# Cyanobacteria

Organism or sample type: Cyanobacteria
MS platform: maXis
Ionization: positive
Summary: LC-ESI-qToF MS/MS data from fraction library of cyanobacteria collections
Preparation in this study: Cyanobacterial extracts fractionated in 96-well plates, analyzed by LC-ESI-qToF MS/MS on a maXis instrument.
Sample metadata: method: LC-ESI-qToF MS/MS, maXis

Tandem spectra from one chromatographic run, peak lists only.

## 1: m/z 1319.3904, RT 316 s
# large (above 20% of base peak)
671.1681, 472.0685, 471.0649
# small (below 20%)
1158.7003, 972.3465, 962.2260, 815.2024, 765.8749, 752.1069, 700.9476, 675.1645, 673.1650, 672.1770, 587.2960, 582.0649, 573.1442, 572.1190, 571.1129, 506.1419, 473.0598, 470.9290, 449.0741, 433.0824, 424.2079, 402.0378, 394.0171, 393.0183, 377.0888, 368.1375, 361.0615, 323.0200, 295.1708, 280.0010, 257.1578, 220.8935, 161.0972

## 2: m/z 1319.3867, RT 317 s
# large (above 20% of base peak)
671.1673, 472.0643, 471.0649
# small (below 20%)
1071.7671, 673.1655, 672.1662, 572.1176, 571.1151, 474.0593, 473.0620, 449.0825, 395.0117, 393.0199, 369.2304, 279.9996, 214.0492

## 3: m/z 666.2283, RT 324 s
# large (above 20% of base peak)
571.1194, 471.0638, 449.0818, 280.0038, 224.0369
# small (below 20%)
659.7896, 469.1940, 468.5585, 468.0563, 464.6783, 450.0839, 433.0680, 431.0741, 425.0442, 421.1347, 400.6539, 393.0204, 375.2126, 357.1652, 334.0982, 333.0953, 321.0321, 313.9909, 313.2672, 261.7129, 248.0367, 246.0190, 226.0510, 225.0372, 214.0472, 208.1416, 177.9954, 159.0750, 106.0346, 105.0287, 82.0286

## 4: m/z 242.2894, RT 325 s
# large (above 20% of base peak)
164.9713, 162.9733
# small (below 20%)
227.8393, 223.0461, 215.0316, 211.0287, 209.1075, 199.1085, 195.1707, 188.9155, 188.0248, 181.1005, 180.9827, 174.0645, 169.9768, 166.9956, 166.9647, 163.9770, 140.1543, 129.0658, 117.0866, 95.0816

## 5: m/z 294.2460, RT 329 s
# large (above 20% of base peak)
292.2031, 285.1501, 279.2270, 274.1837, 261.2275, 256.1315, 255.9436, 255.1132, 253.1271, 251.1330, 249.0337, 248.1958, 236.0752, 235.1248, 233.2234, 231.1019, 227.1375, 226.0468, 219.0283, 218.9723, 217.0886, 215.1458, 214.9182, 214.0088, 203.0510, 197.0216, 179.0284, 160.1321, 158.9674, 149.1297, 149.0227, 148.0065, 128.1385, 103.0738, 97.1050, 61.0279

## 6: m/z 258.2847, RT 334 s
# large (above 20% of base peak)
256.3024, 256.2628, 240.2676, 226.0975, 226.0437, 220.2197, 219.0986, 218.9722, 217.1119, 217.0503, 214.9151, 201.0225, 197.9756, 197.0159, 196.9712, 196.1453, 192.9805, 191.1160, 179.9641, 177.0049, 167.0421, 158.9271, 153.9783, 134.9586, 134.0192, 133.0946, 133.0693, 117.0867, 112.0846, 103.1162, 101.9473, 99.9855

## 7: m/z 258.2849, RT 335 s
# large (above 20% of base peak)
256.2894, 256.2586, 239.1462, 219.9744, 203.0194, 202.0819, 198.1207, 196.9570, 189.1755, 182.1225, 179.9641, 178.9395, 175.0427, 171.0319, 171.0137, 170.0131, 155.9925, 152.9820, 147.1165, 141.1622, 124.0263, 122.1011, 101.0389, 70.0338

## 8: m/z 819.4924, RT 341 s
# large (above 20% of base peak)
421.2344
# small (below 20%)
819.4821, 817.4160, 815.3859, 768.4453, 727.6075, 673.2225, 657.4419, 654.6331, 610.3080, 573.3836, 545.3082, 487.2172, 424.2498, 423.2361, 422.2342, 422.1371, 417.1346, 403.9484, 393.0979, 391.1707, 371.6560, 329.1844, 329.1194, 326.8774, 321.1414, 318.2203, 299.0617, 287.0962, 281.1149, 257.1870, 245.1857, 242.1442, 226.9552, 188.1563, 121.0633

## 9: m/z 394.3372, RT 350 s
# large (above 20% of base peak)
392.1909, 378.3003, 377.2365, 375.3026, 371.6753, 364.2992, 358.1938, 353.1812, 351.1772, 349.6683, 342.7065, 342.6513, 328.2210, 299.1651, 297.2507, 282.1136, 263.0709, 259.9504, 256.0011, 239.2294, 220.9739, 220.1762, 195.1128, 189.0419, 179.8497, 173.1288, 161.0950, 155.0943, 151.0707, 149.0253, 147.0831, 140.1547, 128.9848, 123.1240, 111.0799, 109.0274

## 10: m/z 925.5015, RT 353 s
# large (above 20% of base peak)
923.0211, 922.0165
# small (below 20%)
925.5036, 902.4432, 853.4891, 807.9841, 792.4252, 712.3930, 657.7686, 632.3040, 619.2994, 599.2516, 567.3045, 555.2386, 543.0612, 523.0869, 485.1854, 451.0014, 435.1620, 419.2185, 372.2203, 367.0356, 366.2086, 363.1604, 326.1510, 302.2124, 301.0994, 299.0859, 289.0995, 285.1033, 214.9650, 178.0924, 168.0599, 138.0257, 135.0837, 133.0971

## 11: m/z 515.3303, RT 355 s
# large (above 20% of base peak)
513.3016, 513.2468, 495.3116, 477.0279, 462.7335, 451.1321, 448.2158, 439.7197, 437.0277, 429.9791, 423.7044, 417.1912, 413.1819, 405.2458, 386.9816, 386.7389, 378.1645, 377.1048, 368.2411, 357.1358, 355.2615, 354.1669, 353.2648, 328.2058, 327.1903, 325.1343, 313.2761, 293.0755, 286.1222, 281.0613, 279.2092, 261.1149, 249.9705, 207.1669, 197.0970, 197.0104

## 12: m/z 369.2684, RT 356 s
# large (above 20% of base peak)
367.2245, 364.0107, 362.6639, 355.3557, 354.3365, 337.3156, 333.1759, 327.1955, 323.6650, 323.1746, 322.6703, 322.1700, 321.1242, 319.2936, 317.1598, 315.1610, 310.1841, 309.3108, 295.9757, 292.1294, 290.0663, 275.1604, 270.0997, 267.9321, 239.9504, 223.2103, 213.0464, 210.9252, 204.1844, 204.0849, 198.0484, 195.1407, 181.0877, 175.0669, 133.0810, 96.0586

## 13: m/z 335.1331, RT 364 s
# large (above 20% of base peak)
333.2380, 333.2022, 333.1141, 327.3742, 317.1491, 316.1610, 315.6712, 315.1603, 314.2741, 312.1185, 306.1661, 299.1341, 295.1724, 274.9227, 258.2803, 257.2988, 256.3020, 255.0912, 239.2387, 238.1133, 229.1878, 215.0351, 214.9248, 213.0463, 211.1362, 208.0675, 197.9728, 196.9548, 192.0965, 175.1406, 175.1064, 151.0096, 137.0780, 129.0526, 109.1002

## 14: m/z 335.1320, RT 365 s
# large (above 20% of base peak)
333.1971, 322.1552, 316.1554, 284.1493, 276.9489, 259.2762, 258.2799, 240.2338, 239.2383, 204.0361, 196.9349, 125.0860, 121.0697
# small (below 20%)
330.1596, 323.6644, 321.1842, 319.2646, 316.6632, 315.2835, 273.9298, 265.0433, 258.3050, 257.9821, 254.0397, 242.9622, 240.9870, 236.1056, 221.2162, 205.0808, 200.9802, 200.8927, 171.0607, 164.1021, 163.0686, 134.0906, 133.0831

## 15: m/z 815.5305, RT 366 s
# large (above 20% of base peak)
813.4211, 812.4615, 736.3674, 715.4283, 632.8286, 510.3194, 472.2259, 457.3233, 457.0992, 437.1856, 419.2178, 416.2543, 414.3745, 373.0996, 370.1415, 349.1841, 347.2640, 335.2565, 334.1714, 315.1810, 314.2701, 297.2262, 283.1973, 283.1002, 275.1467, 265.0790, 262.1030, 261.1133, 193.1215, 191.1050, 179.0975, 173.0945, 167.0652, 158.9848, 155.0371, 143.0854

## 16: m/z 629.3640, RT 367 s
# large (above 20% of base peak)
627.3235, 607.7779, 581.7961, 547.3526, 530.1701, 525.7297, 520.2452, 497.3110, 461.1592, 456.7292, 452.2190, 443.1820, 400.6905, 400.1966, 400.1488, 373.1165, 356.2787, 349.1879, 321.8910, 319.2185, 319.0869, 310.2293, 293.0550, 283.0165, 252.1811, 244.1083, 239.0814, 237.2140, 199.9770, 199.1448, 187.1419, 162.0992, 161.0999, 161.0645, 159.1104, 137.0639

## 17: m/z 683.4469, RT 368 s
# large (above 20% of base peak)
681.3718, 680.8084, 679.4022, 620.2207, 580.7318, 539.7868, 538.2204, 525.2510, 519.3788, 517.1971, 504.9121, 502.2948, 497.3025, 483.3326, 467.3091, 429.1308, 421.2051, 383.2926, 371.1573, 360.0531, 326.0789, 314.1336, 313.2751, 293.2494, 287.1219, 285.1021, 243.0866, 239.2601, 226.0648, 215.0408, 199.0257, 171.0765, 136.8264, 131.0909, 113.0624, 107.0847

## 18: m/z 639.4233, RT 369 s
# large (above 20% of base peak)
636.7948, 636.4341, 629.7289, 612.8278, 603.3361, 592.7986, 592.6775, 567.4085, 561.7620, 552.2643, 513.1924, 488.6678, 482.3879, 475.3247, 438.2062, 404.2163, 365.1314, 362.1937, 359.9020, 350.8936, 344.1227, 326.8341, 313.2867, 301.2166, 294.2488, 287.1467, 243.1206, 240.2339, 217.2001, 213.0875, 207.0552, 206.9922, 189.1047, 171.1026, 158.9599, 144.0980

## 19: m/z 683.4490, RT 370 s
# large (above 20% of base peak)
681.3774, 680.8918, 679.4790, 669.3887, 664.3438, 653.1060, 650.3927, 617.2206, 603.7761, 593.2978, 554.6850, 546.2379, 521.3441, 503.3391, 498.3115, 497.3015, 485.3298, 484.8257, 449.7045, 427.3379, 395.3049, 389.4483, 367.1879, 333.1029, 320.1973, 313.2707, 312.9803, 302.0427, 226.9454, 190.0556, 161.1303, 134.1230, 131.0841, 131.0020, 121.0961, 103.1163

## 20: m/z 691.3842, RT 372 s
# large (above 20% of base peak)
689.0071, 687.3817, 664.3129, 646.3182, 619.1950, 536.2413, 495.1256, 492.8298, 487.5861, 447.1715, 426.2359, 378.2420, 332.1047, 313.2709, 303.1021, 292.1223, 290.1628, 288.1599, 286.1660, 253.0733, 237.1191, 226.1276, 225.2187, 217.0358, 215.1049, 215.0291, 205.1266, 202.0839, 177.0871, 165.1543, 159.0000, 149.0956, 137.0570, 133.0993, 129.0684, 111.0433

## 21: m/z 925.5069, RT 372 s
# large (above 20% of base peak)
923.0169, 922.0130
# small (below 20%)
923.4734, 912.5391, 879.4440, 839.4152, 712.0419, 621.3958, 617.2870, 613.3504, 583.2548, 579.1787, 536.2044, 483.2625, 483.1706, 471.2104, 439.1607, 423.2785, 415.8996, 385.1750, 369.1571, 352.1324, 342.2238, 313.2716, 302.1188, 295.1918, 285.1334, 275.0512, 257.7617, 244.1458, 207.1010, 181.0447, 174.0833, 135.0766, 123.0819, 96.0936

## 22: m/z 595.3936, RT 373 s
# large (above 20% of base peak)
593.3539, 593.3124, 592.8616, 592.4123, 586.7858, 584.2831, 583.2909, 570.7557, 550.2969, 457.2367, 447.7272, 435.1327, 419.1815, 412.3274, 408.1994, 407.2148, 399.1941, 387.1893, 381.2322, 371.1841, 331.1842, 311.2609, 304.1425, 297.0927, 285.1132, 278.1229, 272.0163, 261.1150, 253.0544, 240.1013, 239.2385, 207.1383, 186.0871, 184.0753, 171.0635, 145.1008

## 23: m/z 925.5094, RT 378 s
# large (above 20% of base peak)
922.0051
# small (below 20%)
923.9987, 923.0237, 832.4378, 795.4078, 780.4469, 727.3707, 687.3499, 668.3868, 653.5331, 625.3467, 623.3768, 593.3267, 569.2065, 531.2829, 518.8299, 469.1733, 462.2327, 437.2358, 391.2373, 384.9171, 369.1392, 355.1377, 330.1237, 310.3029, 302.0911, 301.0922, 273.1235, 269.9620, 259.8461, 249.1122, 199.0943, 195.0626, 158.9950, 125.1373, 121.0698

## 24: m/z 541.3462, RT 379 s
# large (above 20% of base peak)
539.3818, 539.3414, 539.2825, 539.2410, 536.2939, 530.3622, 517.1674, 509.9956, 500.4762, 499.0080, 498.4948, 494.7756, 480.4819, 471.2707, 423.1924, 410.7523, 407.2173, 387.1577, 363.3573, 342.2421, 341.1163, 330.1417, 327.2478, 322.9380, 318.1952, 316.1571, 307.1382, 269.9652, 259.2272, 243.0957, 237.0393, 232.0649, 231.1018, 211.0319, 201.1721, 195.0848

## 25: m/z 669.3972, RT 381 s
# large (above 20% of base peak)
667.3601, 544.7644, 498.3117, 497.8664, 497.3075, 475.3268, 313.2695, 251.1898, 207.0638, 179.1457, 136.9801, 115.0178, 96.0566
# small (below 20%)
575.3342, 571.1600, 559.2882, 524.7037, 501.5992, 500.6947, 497.4091, 429.1376, 419.2142, 406.1633, 391.2178, 352.6816, 341.2673, 340.1395, 321.0847, 257.2399, 249.1531, 243.0850, 237.0456, 213.0898, 203.0511, 183.0399, 180.9804

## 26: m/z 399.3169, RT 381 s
# large (above 20% of base peak)
397.2946, 393.2241, 389.1577, 383.2830, 382.3172, 373.2268, 363.1678, 358.1936, 357.2451, 353.8338, 344.1928, 328.1456, 319.2222, 319.1831, 291.0552, 283.2656, 272.1523, 271.7308, 271.1603, 247.2046, 222.9574, 217.0945, 207.0865, 197.1335, 191.1052, 187.1121, 179.0711, 171.1286, 163.1450, 163.1120, 157.1034, 147.0299, 135.0813, 131.0841, 127.1065, 71.9574

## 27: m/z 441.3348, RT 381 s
# large (above 20% of base peak)
441.3282, 371.6559, 361.6977, 209.1195
# small (below 20%)
438.2437, 434.7052, 389.1538, 377.1629, 373.1538, 339.2261, 315.6691, 315.1815, 314.2950, 307.1767, 307.0860, 292.1530, 289.1907, 281.1248, 267.1409, 263.0611, 261.0828, 239.2324, 233.8573, 227.1254, 207.0209, 203.1078, 200.0813, 197.0105, 181.0313, 173.0581, 165.0904, 159.1180, 125.0438

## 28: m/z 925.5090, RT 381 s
# large (above 20% of base peak)
923.0048, 922.0089
# small (below 20%)
922.4321, 922.2689, 919.4846, 823.4985, 812.8756, 783.3690, 699.3742, 677.9731, 671.2872, 647.3408, 621.2719, 613.3619, 579.2938, 548.2726, 525.1780, 498.3042, 497.3036, 497.2715, 452.1854, 449.1880, 373.1089, 369.1512, 329.1217, 313.2699, 301.0923, 299.1133, 242.9500, 232.0681, 225.1381, 192.0501, 188.0416, 160.0961, 141.0585, 127.0683

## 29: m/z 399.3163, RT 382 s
# large (above 20% of base peak)
397.2887, 383.3253, 381.3102, 263.1200, 207.1001, 135.0806
# small (below 20%)
397.2370, 396.7163, 381.3446, 375.2478, 358.2272, 349.7459, 341.1947, 338.1818, 303.3583, 293.8390, 281.1646, 273.2253, 272.1539, 271.2190, 271.1548, 258.9772, 249.1654, 232.1012, 195.0180, 193.9854, 185.1297, 173.0291, 169.0959, 166.0891, 155.0817, 145.1030, 141.0654, 131.0908, 121.0675, 110.9759

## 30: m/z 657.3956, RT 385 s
# large (above 20% of base peak)
655.8344, 655.3673, 654.4701, 653.3809, 635.3152, 618.6308, 613.3701, 595.6710, 588.6823, 533.7695, 529.7124, 525.2192, 515.6120, 509.2505, 497.3121, 489.6892, 457.2487, 457.1976, 448.7513, 447.6600, 417.1711, 415.2060, 393.1097, 388.1808, 355.1229, 347.1457, 342.1062, 321.2524, 275.0612, 271.1341, 271.0915, 218.1574, 203.0426, 200.0786, 133.9802, 121.0984

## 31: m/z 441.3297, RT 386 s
# large (above 20% of base peak)
438.3187, 431.6689, 423.3564, 403.7123, 394.9151, 387.7456, 365.2988, 363.6991, 356.1813, 319.7131, 317.1838, 315.1802, 313.2729, 311.1030, 291.2319, 285.0243, 262.1645, 261.0410, 233.0393, 227.1314, 212.1350, 209.1109, 178.9646, 165.0868, 163.9646, 155.1067, 133.0904, 127.1485
# small (below 20%)
423.2254, 422.3636, 339.3398, 316.1821, 231.0862, 225.0486, 199.0944, 193.1162

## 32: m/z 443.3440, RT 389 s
# large (above 20% of base peak)
441.3168
# small (below 20%)
441.7638, 435.7179, 433.2536, 426.3343, 420.2005, 409.2654, 402.2696, 401.7308, 397.1247, 391.9933, 384.2612, 383.1374, 369.1925, 361.1752, 357.6812, 350.6659, 346.2448, 340.1758, 321.0773, 316.1785, 316.1322, 315.1796, 315.1209, 308.8565, 296.9895, 269.2004, 254.1635, 253.1252, 224.0641, 201.1269, 170.0211, 158.9974, 141.0702, 109.1021, 102.0679

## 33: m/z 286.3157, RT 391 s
# large (above 20% of base peak)
284.3245, 284.2996, 284.1659, 268.2946, 268.2639, 268.1335, 265.0075, 256.1471, 247.1306, 246.0055, 240.9065, 232.1466, 220.9326, 219.9952, 217.0854, 215.1163, 204.9867, 197.2114, 183.0665, 182.8162, 180.0629, 179.1401, 179.1134, 162.9796, 161.1326, 160.9886, 153.1322, 151.9793, 146.1164, 55.0584, 52.9726

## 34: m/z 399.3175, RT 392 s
# large (above 20% of base peak)
397.2919
# small (below 20%)
397.2335, 377.1928, 343.7084, 343.6715, 343.1695, 315.1628, 311.0109, 285.1898, 274.3051, 271.1536, 270.1118, 250.8014, 240.2395, 239.2327, 151.1118, 145.0956

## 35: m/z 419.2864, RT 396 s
# large (above 20% of base peak)
417.7073, 409.0680, 404.9444, 399.2176, 390.9301, 378.6830, 360.6949, 343.1851, 301.2094, 293.1127, 292.1322, 291.1534, 288.9231, 277.1111, 265.1049, 251.2274, 244.0927, 240.1750, 240.1534, 239.2383, 239.1482, 221.1333, 207.1409, 199.0914, 192.9611, 177.1043, 170.0392, 156.0821, 133.1037, 133.0845, 131.0292, 118.0795

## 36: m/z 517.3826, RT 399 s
# large (above 20% of base peak)
515.3646, 515.2607, 485.2155, 479.2758, 474.9286, 468.2597, 467.3084, 452.7312, 451.2249, 450.2488, 445.1566, 437.0650, 428.1897, 417.8905, 405.2009, 383.1619, 373.1458, 351.2028, 293.9994, 291.1602, 289.1871, 247.0526, 236.1332, 225.0681, 195.0312, 194.9875, 189.0800, 182.1012, 166.0327, 159.0853, 141.0513

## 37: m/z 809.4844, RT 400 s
# large (above 20% of base peak)
807.4453, 805.4609, 793.4870, 759.8229, 755.3173, 711.7385, 709.3661, 708.9907, 707.3617, 691.3632, 650.3212, 649.3148, 626.4381, 612.6250, 610.4693, 567.2347, 528.5807, 525.2639, 416.1792, 415.1546, 405.2258, 400.3118, 391.2055, 347.2045, 302.2292, 301.0884, 295.1573, 281.1478, 279.1890, 269.1677, 259.1995, 241.1630, 199.0267, 187.0873, 121.1047, 97.9678

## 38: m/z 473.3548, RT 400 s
# large (above 20% of base peak)
471.3102, 465.3225, 436.3369, 434.8540, 430.3832, 425.1965, 421.2250, 416.1102, 384.2405, 373.1687, 359.1694, 357.1618, 356.1432, 345.6746, 344.1734, 338.0683, 335.1945, 328.6749, 325.1125, 324.1693, 315.6722, 298.1361, 295.0957, 268.2574, 268.1694, 226.9991, 223.0636, 219.0988, 219.0163, 218.0895, 203.0139, 193.1215, 167.0523, 155.1015, 123.0442, 121.1004

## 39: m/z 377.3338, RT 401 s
# large (above 20% of base peak)
375.2513, 195.1231, 133.0871
# small (below 20%)
375.6876, 375.3141, 375.1747, 374.9473, 368.1761, 354.6914, 349.0243, 345.6859, 336.2230, 313.2760, 311.1589, 301.1370, 297.9714, 276.2340, 263.2094, 251.0162, 231.1320, 227.2362, 227.1282, 197.1255, 196.1219, 185.1325, 179.1109, 177.1076, 176.9917, 171.1181, 151.0940, 149.8694, 134.0838, 129.0570, 127.1464, 109.0959, 107.0929

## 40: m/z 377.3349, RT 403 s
# large (above 20% of base peak)
195.1227, 133.0868
# small (below 20%)
375.4062, 375.2535, 375.2088, 351.0576, 341.6828, 336.1758, 333.1719, 324.6680, 321.1916, 317.7446, 317.2091, 314.1997, 301.1820, 301.1424, 299.2027, 296.9726, 290.1289, 279.0563, 271.2651, 265.0176, 227.2363, 217.0094, 196.1256, 195.1553, 178.8953, 177.1100, 173.0109, 161.1353, 151.0995, 133.0488, 127.1488, 113.1348, 111.1175, 111.0483
